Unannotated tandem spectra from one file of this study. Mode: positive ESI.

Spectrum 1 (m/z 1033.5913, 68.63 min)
msms = [(86.0979, 41), (104.1064, 322), (211.1282, 21), (249.1233, 40), (457.2237, 59), (481.2300, 36), (482.3208, 41), (494.3235, 47), (503.3177, 35), (504.3022, 51), (505.2956, 19), (512.3410, 31), (515.8907, 23), (516.3026, 205), (517.3016, 65), (518.3204, 24), (519.3224, 21), (534.3132, 999), (535.3166, 149), (540.3029, 214), (542.3098, 27), (564.3024, 92), (565.2921, 18), (817.8682, 23), (857.4550, 43), (911.3452, 20), (1012.6460, 33), (1031.6691, 53)]

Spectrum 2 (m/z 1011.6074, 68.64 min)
msms = [(104.1061, 509), (184.0723, 174), (457.2281, 52), (477.2411, 57), (482.3246, 38), (492.3013, 48), (494.3243, 253), (504.3075, 214), (505.3123, 62), (512.3316, 999), (513.3363, 90), (516.3021, 290), (517.3001, 115), (518.3188, 662), (532.3341, 78), (534.3171, 185), (540.2991, 94), (544.2452, 47), (549.3174, 41), (564.3086, 68), (584.2719, 42), (596.2145, 37), (597.4277, 61), (659.2952, 38), (715.2972, 57), (751.9543, 40), (820.4050, 47), (939.2848, 74)]

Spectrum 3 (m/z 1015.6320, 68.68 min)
msms = [(60.0819, 34), (104.1067, 292), (105.1100, 40), (445.2310, 55), (457.2322, 49), (482.3189, 19), (492.2267, 20), (494.3260, 56), (495.3256, 39), (496.3275, 34), (504.3015, 128), (505.3104, 49), (509.3387, 24), (516.3047, 999), (517.1787, 28), (517.3098, 193), (518.3187, 23), (532.2803, 29), (534.3171, 102), (536.3128, 22), (540.3077, 92), (541.3160, 29), (989.6395, 42), (997.6207, 61), (998.6167, 39), (1009.6161, 51), (1010.6245, 22), (1015.6265, 533)]

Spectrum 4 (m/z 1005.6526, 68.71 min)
msms = [(86.0965, 23), (104.1071, 275), (184.0711, 108), (258.1044, 11), (417.0412, 9), (446.2372, 9), (476.3173, 20), (494.3222, 485), (495.3289, 61), (504.3026, 65), (505.3075, 16), (506.3116, 17), (507.2373, 11), (508.3320, 12), (512.3364, 96), (516.3047, 196), (517.3085, 139), (518.3077, 54), (519.3145, 31), (577.4053, 9), (616.4401, 9), (677.3967, 13), (932.8216, 10), (997.6187, 50), (998.6237, 50), (999.6274, 45), (1000.6283, 20), (1005.6497, 999)]

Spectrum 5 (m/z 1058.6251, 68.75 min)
msms = [(104.1060, 350), (107.0856, 41), (457.2306, 50), (458.2219, 52), (494.3141, 45), (494.9968, 20), (516.3033, 999), (517.3043, 609), (517.9077, 20), (518.1852, 19), (518.3015, 70), (540.2978, 16), (557.3293, 16), (564.3007, 18), (565.2568, 31), (565.3078, 149), (566.2383, 41), (566.7891, 15), (661.2662, 20), (793.8937, 48), (854.3560, 14), (1010.6103, 21), (1011.6398, 34), (1040.6484, 15), (1042.4478, 33), (1050.0243, 21), (1050.0631, 31), (1058.6212, 919)]

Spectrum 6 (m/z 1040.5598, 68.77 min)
msms = [(60.0820, 28), (86.0968, 9), (104.1064, 361), (184.0714, 19), (360.9759, 27), (494.3244, 18), (495.3151, 12), (496.3237, 13), (516.3054, 169), (517.3090, 30), (518.3126, 20), (543.3191, 15), (628.2063, 13), (651.3324, 20), (668.7946, 29), (671.2289, 32), (760.9550, 13), (816.4698, 13), (840.4119, 14), (923.4924, 11), (988.5813, 8), (988.6258, 8), (1007.1018, 12), (1012.6121, 8), (1026.5725, 12), (1035.6392, 12), (1037.4218, 31), (1040.5513, 999)]

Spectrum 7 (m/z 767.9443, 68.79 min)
msms = [(60.0805, 15), (86.0969, 32), (104.1069, 999), (105.1095, 44), (184.0726, 167), (185.0735, 15), (282.0162, 13), (340.3191, 28), (476.3123, 92), (477.3119, 13), (494.3225, 947), (495.3255, 178), (496.3322, 14), (548.2416, 52), (549.2472, 16), (651.3406, 137), (652.3469, 34), (653.3474, 11), (671.2252, 20), (767.9526, 14)]

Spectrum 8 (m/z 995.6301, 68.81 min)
msms = [(72.0791, 28), (104.1082, 38), (144.1010, 24), (150.9906, 17), (210.0848, 13), (266.1025, 13), (375.0080, 10), (390.0928, 8), (457.2338, 11), (476.3183, 16), (494.3211, 100), (495.3256, 66), (496.3284, 25), (496.8095, 6), (516.3058, 230), (517.3071, 49), (517.7515, 8), (517.9097, 6), (652.3448, 8), (700.3228, 15), (761.4313, 9), (824.8343, 9), (936.5535, 33), (976.1755, 16), (980.5353, 8), (982.6574, 8), (993.8850, 6), (995.6247, 999)]

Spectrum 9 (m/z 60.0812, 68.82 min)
msms = [(43.0185, 134), (44.0503, 999), (44.0769, 14), (45.0586, 222), (45.3136, 12), (60.0812, 85)]

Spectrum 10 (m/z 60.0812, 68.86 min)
msms = [(43.0182, 96), (44.0502, 999), (44.2088, 14), (45.0577, 429), (60.0801, 241)]

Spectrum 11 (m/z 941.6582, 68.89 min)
msms = [(104.1068, 141), (389.2663, 18), (448.3387, 23), (457.2293, 51), (516.3045, 999), (517.3085, 100), (941.6585, 100)]

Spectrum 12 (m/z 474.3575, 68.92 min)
msms = [(60.0811, 50), (85.0290, 90), (85.0628, 10), (93.0713, 12), (95.0859, 19), (104.1073, 40), (120.9664, 35), (123.1156, 12), (145.9960, 21), (147.1155, 18), (149.1319, 11), (164.0079, 26), (176.9906, 18), (195.0005, 37), (311.2575, 65), (312.2581, 14), (333.2407, 11), (351.2520, 16), (413.2050, 180), (415.2220, 25), (431.2155, 999), (432.2169, 99), (474.3566, 266)]

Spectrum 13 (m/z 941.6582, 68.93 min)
msms = [(86.0950, 18), (100.1116, 13), (104.1066, 123), (389.2582, 16), (448.3381, 22), (457.2311, 78), (516.2362, 14), (516.3043, 999), (517.3098, 81), (692.5392, 17), (792.4197, 13), (941.6533, 102)]

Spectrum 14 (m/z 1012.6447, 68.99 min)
msms = [(104.1062, 162), (105.1086, 24), (184.0728, 31), (265.1905, 13), (427.3614, 25), (459.2263, 18), (468.1763, 12), (494.3217, 133), (495.3255, 71), (496.3184, 19), (498.2458, 12), (504.2940, 11), (509.3376, 11), (516.3015, 377), (517.3105, 91), (518.3190, 143), (519.3226, 110), (520.3345, 11), (533.3210, 18), (679.1373, 11), (703.3482, 17), (765.3525, 17), (767.9479, 17), (771.9378, 15), (957.7850, 12), (988.6198, 12), (1010.6306, 16), (1012.6378, 999)]

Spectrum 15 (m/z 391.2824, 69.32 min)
msms = [(44.0475, 238), (67.0543, 198), (86.0960, 253), (99.0786, 221), (107.0830, 228), (117.0979, 198), (121.1007, 233), (123.1137, 279), (127.0729, 208), (129.0645, 277), (135.1146, 369), (161.1279, 217), (165.1253, 228), (172.1055, 211), (176.1168, 196), (177.1595, 221), (183.1121, 239), (199.1428, 413), (259.1643, 383), (263.1817, 243), (267.1672, 196), (277.1787, 417), (281.0499, 196), (293.2194, 323), (313.2514, 213), (339.2241, 230), (355.2578, 531), (391.2829, 999)]

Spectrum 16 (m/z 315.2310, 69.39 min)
msms = [(67.0512, 552), (79.0511, 353), (81.0671, 474), (83.0832, 381), (91.0506, 392), (93.0662, 470), (95.0833, 281), (105.0667, 308), (107.0827, 367), (117.0668, 511), (129.0660, 581), (131.0810, 799), (143.0824, 999), (145.0973, 481), (157.0969, 560), (159.1114, 335), (161.1293, 417), (171.1118, 307), (181.0966, 498), (185.0896, 494), (185.1277, 324), (187.1413, 339), (195.1120, 305), (199.1048, 495), (201.1222, 287), (213.1591, 358), (241.1901, 685), (265.1925, 596)]

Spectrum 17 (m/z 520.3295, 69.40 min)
msms = [(67.0528, 50), (86.0936, 227), (104.1040, 999), (105.1064, 175), (106.1095, 55), (124.9958, 95), (150.1319, 48), (166.0596, 52), (184.0688, 904), (185.0721, 240), (186.0729, 148), (207.1682, 43), (225.0278, 65), (233.1105, 51), (266.0919, 131), (284.1007, 200), (297.1652, 34), (305.1658, 38), (312.0249, 55), (390.9845, 34), (439.2824, 42), (461.2026, 49), (476.2114, 36), (476.3091, 183), (489.1564, 37), (492.2085, 51), (502.3271, 67), (520.3231, 945)]

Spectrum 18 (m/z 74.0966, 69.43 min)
msms = [(44.0486, 335), (44.0729, 15), (45.0557, 117), (46.0636, 999), (54.9348, 17), (74.0939, 333)]

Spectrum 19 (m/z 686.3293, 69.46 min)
msms = [(70.0630, 31), (104.1025, 12), (105.0660, 15), (120.9633, 38), (126.0483, 12), (164.0040, 76), (206.0123, 79), (209.0251, 12), (228.0815, 42), (246.0883, 14), (290.0345, 292), (308.0452, 180), (326.0563, 778), (327.0583, 11), (383.2517, 43), (481.2277, 195), (482.2331, 13), (516.3034, 13), (524.2696, 70), (525.2794, 11), (529.7216, 10), (566.2869, 19), (602.2753, 11), (650.3030, 141), (651.3145, 10), (668.3145, 136), (669.3168, 10), (686.3237, 999)]

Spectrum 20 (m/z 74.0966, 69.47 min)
msms = [(42.0317, 213), (44.0469, 413), (46.0628, 999), (46.0879, 18), (46.2501, 17), (56.9337, 17), (57.9324, 65)]

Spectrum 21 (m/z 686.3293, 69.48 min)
msms = [(120.9629, 48), (164.0033, 30), (173.1262, 11), (184.0664, 19), (192.0538, 9), (206.0129, 126), (228.0794, 15), (242.0137, 12), (290.0349, 223), (308.0455, 153), (326.0563, 615), (327.0597, 19), (350.1431, 9), (361.2718, 31), (384.2468, 10), (405.1794, 10), (454.2925, 17), (481.2275, 114), (524.2705, 54), (525.2637, 26), (548.6833, 11), (566.2781, 47), (567.2842, 9), (650.3029, 168), (651.3076, 24), (668.3129, 98), (669.3212, 22), (686.3239, 999)]

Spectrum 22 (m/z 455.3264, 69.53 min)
msms = [(81.0668, 918), (83.0840, 469), (93.0658, 450), (95.0816, 401), (97.0963, 457), (109.0976, 787), (121.0603, 433), (121.0979, 375), (123.1138, 456), (133.0965, 559), (135.1148, 625), (147.1142, 622), (151.1062, 788), (157.0824, 706), (163.1447, 427), (175.1437, 450), (179.1383, 480), (199.1413, 455), (245.2223, 999), (251.1992, 602), (279.2271, 907), (293.2430, 370), (301.2097, 682), (355.2916, 375), (383.2899, 455), (401.3002, 791), (419.3117, 719), (437.3221, 669)]

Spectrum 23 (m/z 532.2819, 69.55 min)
msms = [(86.0935, 99), (104.1038, 999), (105.1051, 16), (125.1106, 16), (133.0311, 14), (146.9781, 12), (154.0526, 14), (184.0682, 50), (222.0178, 25), (243.0342, 16), (259.0384, 24), (262.0755, 35), (360.9716, 23), (429.2465, 17), (445.2446, 50), (457.2274, 29), (458.2298, 14), (473.2015, 351), (474.2043, 38), (476.3033, 15), (488.3271, 34), (492.2158, 31), (513.7853, 15), (514.2811, 14), (515.3579, 16), (516.3042, 38), (519.2795, 16), (532.2752, 281)]

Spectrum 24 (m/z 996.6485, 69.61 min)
msms = [(104.1057, 133), (457.2276, 48), (494.3217, 105), (495.3221, 131), (516.3033, 999), (516.3921, 11), (517.3077, 137), (518.3146, 22), (566.3175, 31), (575.6752, 13), (646.3282, 12), (978.6216, 12)]

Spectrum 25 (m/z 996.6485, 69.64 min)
msms = [(86.0988, 13), (104.1061, 169), (457.2252, 17), (494.3221, 103), (495.3242, 129), (496.3214, 16), (516.3033, 999), (517.3037, 198), (517.4215, 14), (518.3049, 27)]

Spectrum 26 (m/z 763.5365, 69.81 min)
msms = [(104.1079, 65), (184.0730, 169), (240.0924, 31), (284.2912, 222), (285.3007, 166), (299.1606, 19), (364.2505, 99), (382.2721, 999), (383.2726, 99), (386.2849, 150), (504.3171, 53), (520.3328, 39), (523.3354, 203), (623.2998, 82)]

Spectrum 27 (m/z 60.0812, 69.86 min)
msms = [(42.0338, 95), (43.0180, 133), (44.0500, 999), (45.0581, 333), (60.0817, 250)]

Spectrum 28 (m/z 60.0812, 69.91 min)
msms = [(42.0327, 71), (43.0185, 117), (44.0497, 999), (44.0723, 45), (44.1580, 24), (44.1829, 41), (45.0583, 606), (45.0804, 13), (45.2438, 16), (58.0663, 153), (60.0805, 326)]

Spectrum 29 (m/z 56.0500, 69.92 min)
msms = [(41.0267, 804), (41.0622, 12), (41.1181, 67), (56.0496, 999)]

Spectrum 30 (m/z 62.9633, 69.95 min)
msms = [(46.9686, 993), (62.9641, 999)]

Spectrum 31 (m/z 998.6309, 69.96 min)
msms = [(184.0720, 230), (185.0769, 22), (502.3266, 14), (503.3343, 12), (520.3378, 851), (521.3414, 999), (522.3438, 38)]

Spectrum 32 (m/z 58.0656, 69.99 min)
msms = [(42.0343, 767), (42.0616, 12), (43.0424, 954), (58.0662, 999)]

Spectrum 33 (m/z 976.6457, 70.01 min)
msms = [(86.0958, 9), (104.1070, 90), (105.1108, 15), (135.1126, 7), (164.0056, 11), (184.0722, 37), (185.0741, 10), (338.2618, 7), (457.2297, 23), (478.2896, 14), (482.3200, 128), (483.3228, 70), (494.3202, 102), (495.3231, 122), (496.3189, 8), (500.2724, 674), (542.3212, 22), (598.4305, 8), (976.6404, 999)]

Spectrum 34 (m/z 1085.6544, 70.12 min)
msms = [(86.0950, 5), (104.1081, 17), (123.1158, 8), (146.9808, 16), (184.0734, 11), (337.2716, 6), (359.2549, 6), (470.5020, 6), (483.2436, 31), (507.2461, 31), (508.2463, 7), (516.3065, 13), (517.3073, 9), (518.3061, 7), (520.3378, 8), (542.3203, 206), (543.3220, 19), (544.3342, 40), (558.3564, 12), (566.3201, 270), (567.3210, 33), (1059.6307, 23), (1060.6445, 27), (1061.6628, 10), (1063.6713, 5), (1085.6533, 999)]

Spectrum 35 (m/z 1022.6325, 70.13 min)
msms = [(184.0719, 204), (185.0764, 34), (520.3356, 12), (527.3329, 14), (542.3254, 15), (544.3383, 699), (545.3416, 999), (546.3450, 48), (566.3209, 16)]

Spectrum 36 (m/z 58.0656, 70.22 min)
msms = [(42.0354, 999), (43.0408, 243)]

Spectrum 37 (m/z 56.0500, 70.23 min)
msms = [(40.0178, 172), (41.0267, 999), (41.0485, 39), (41.0575, 17), (54.0336, 107), (56.0486, 242)]

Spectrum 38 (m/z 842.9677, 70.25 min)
msms = [(86.0966, 49), (104.1065, 341), (124.9939, 46), (184.0721, 999), (185.0778, 56), (186.0850, 39), (312.0267, 27), (360.9714, 24), (362.2620, 39), (496.1583, 28), (496.3910, 36), (526.3214, 70), (527.3314, 20), (544.3386, 812), (545.3421, 159), (546.3402, 65), (548.0062, 20), (566.2982, 24), (571.7937, 21), (598.2520, 39), (599.2544, 77), (701.3640, 110), (702.3544, 29), (721.2490, 32), (724.5621, 22), (793.2269, 20), (837.3557, 34), (842.9760, 102)]

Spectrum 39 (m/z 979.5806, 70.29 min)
msms = [(44.0499, 30), (55.0555, 14), (57.0684, 18), (95.0877, 14), (147.0776, 17), (161.1296, 24), (216.0580, 12), (306.2713, 11), (330.2722, 19), (337.2723, 312), (338.2731, 16), (361.2726, 527), (362.2798, 30), (478.2916, 554), (479.2943, 44), (484.2825, 31), (502.2920, 999), (503.2922, 77), (525.2738, 22), (543.3271, 15), (544.3250, 19), (566.3277, 18), (979.5789, 43)]

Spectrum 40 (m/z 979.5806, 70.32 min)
msms = [(62.0622, 15), (117.0681, 28), (123.1166, 23), (147.1172, 14), (157.0985, 12), (159.1155, 16), (216.0584, 12), (330.2775, 12), (337.2719, 490), (338.2703, 21), (361.1923, 20), (361.2234, 13), (361.2720, 759), (362.2759, 46), (461.2802, 11), (478.2911, 517), (479.2961, 23), (484.2820, 65), (485.2831, 12), (502.2902, 999), (502.6549, 12), (502.8233, 19), (503.2908, 99), (524.2712, 25), (525.2760, 50), (566.3178, 10), (615.7689, 30), (628.5560, 11)]

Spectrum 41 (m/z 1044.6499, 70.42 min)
msms = [(86.0960, 12), (184.0717, 83), (520.3372, 44), (531.2430, 40), (542.3173, 84), (543.3238, 102), (544.3376, 410), (566.3181, 26), (568.3350, 49), (590.3202, 999), (591.3217, 91)]

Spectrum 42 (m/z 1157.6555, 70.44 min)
msms = [(86.0976, 22), (104.1069, 11), (146.9811, 6), (385.2746, 6), (407.2563, 11), (531.2465, 65), (568.3408, 14), (569.3392, 7), (582.3461, 6), (590.3207, 344), (591.3228, 28), (632.3180, 26), (653.4255, 6), (759.7041, 9), (797.2170, 5), (1151.8147, 11), (1157.6514, 999)]

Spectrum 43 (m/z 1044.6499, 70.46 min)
msms = [(91.0537, 11), (105.0999, 14), (184.0734, 100), (337.2673, 11), (385.2699, 14), (460.3178, 11), (483.2517, 16), (507.2424, 13), (517.3021, 14), (518.3170, 14), (519.3237, 16), (520.3383, 293), (531.2487, 48), (542.3204, 141), (543.3221, 142), (544.3370, 570), (544.4246, 11), (566.3224, 93), (567.3284, 14), (568.3363, 53), (590.3199, 999), (591.3207, 77)]

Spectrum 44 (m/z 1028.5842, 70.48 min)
msms = [(44.0502, 22), (93.0661, 10), (96.0889, 15), (109.1014, 17), (185.1303, 13), (203.1816, 12), (204.1784, 13), (361.2715, 331), (362.2758, 204), (385.2716, 404), (386.2756, 339), (387.2759, 27), (502.2906, 507), (503.2950, 517), (504.3013, 37), (508.2706, 16), (520.3344, 12), (526.1954, 11), (526.2912, 804), (527.2944, 999), (528.2963, 55), (530.3177, 19), (566.3208, 22), (590.3215, 85), (943.1969, 16), (1028.5720, 29)]

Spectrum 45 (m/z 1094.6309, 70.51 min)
msms = [(184.0719, 170), (385.2716, 10), (542.3120, 16), (548.2692, 10), (550.3336, 11), (551.3350, 13), (566.3202, 14), (567.3229, 56), (568.3380, 850), (569.3412, 999), (570.2587, 20), (570.3414, 29), (590.3185, 11)]

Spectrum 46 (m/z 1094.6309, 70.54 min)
msms = [(184.0728, 227), (185.0734, 19), (385.2711, 13), (520.3190, 11), (526.2946, 22), (542.3212, 14), (544.3362, 17), (548.2814, 33), (550.3292, 20), (551.3273, 13), (566.3210, 59), (567.3225, 25), (568.2584, 11), (568.3375, 972), (569.3409, 999), (570.2552, 48), (570.3425, 39), (590.3264, 10)]

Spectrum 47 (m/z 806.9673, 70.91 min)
msms = [(104.1074, 800), (105.1093, 23), (184.0726, 296), (308.0152, 12), (366.3415, 10), (397.1242, 14), (502.3288, 121), (503.3285, 52), (519.9321, 21), (520.2872, 24), (520.3376, 999), (520.7163, 15), (521.3399, 143), (546.7971, 37), (574.2629, 41), (575.2598, 41), (675.3762, 10), (677.3531, 126), (678.3641, 38), (697.2379, 26), (756.3036, 30)]

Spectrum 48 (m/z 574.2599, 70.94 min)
msms = [(104.1066, 267), (116.0684, 493), (116.0980, 44), (279.2321, 152), (335.1528, 473), (518.2398, 377), (536.0394, 77), (556.3337, 524), (574.2595, 999)]

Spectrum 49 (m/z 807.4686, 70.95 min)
msms = [(46.0375, 17), (60.0801, 22), (104.1075, 821), (105.1087, 51), (106.1097, 91), (184.0727, 202), (184.1716, 17), (358.9336, 25), (366.3432, 51), (477.0823, 88), (502.3257, 52), (503.3411, 29), (520.3387, 999), (521.2834, 15), (521.3423, 400), (521.7281, 21), (522.9004, 19), (523.3424, 37), (574.2578, 152), (574.3047, 27), (576.2512, 38), (620.2867, 51), (677.3629, 306), (677.7619, 17), (678.3602, 118), (679.3666, 42), (680.8617, 18), (697.2609, 52)]

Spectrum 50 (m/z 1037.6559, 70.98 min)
msms = [(86.0985, 110), (104.1065, 110), (184.0683, 53), (502.9149, 59), (518.3112, 45), (520.3389, 999), (521.0175, 17), (521.4408, 34), (532.3342, 15), (559.2980, 15), (623.4279, 71)]

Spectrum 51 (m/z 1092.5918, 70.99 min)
msms = [(520.3375, 203), (581.2621, 170), (653.2266, 53), (677.3633, 71), (697.2224, 129), (1092.5874, 999)]

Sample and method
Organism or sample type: Homo sapiens
Instrument: 6545 Q-TOF LC/MS
Study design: The study tests how chromatographic conditions affect compound identification in untargeted metabolomics of human samples. HILIC and reversed-phase LC were compared while varying injection volume, sample dilution, gradient length and iterative acquisition.
Study: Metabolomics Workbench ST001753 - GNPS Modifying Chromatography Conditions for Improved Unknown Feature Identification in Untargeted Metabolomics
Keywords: GNPS
Repository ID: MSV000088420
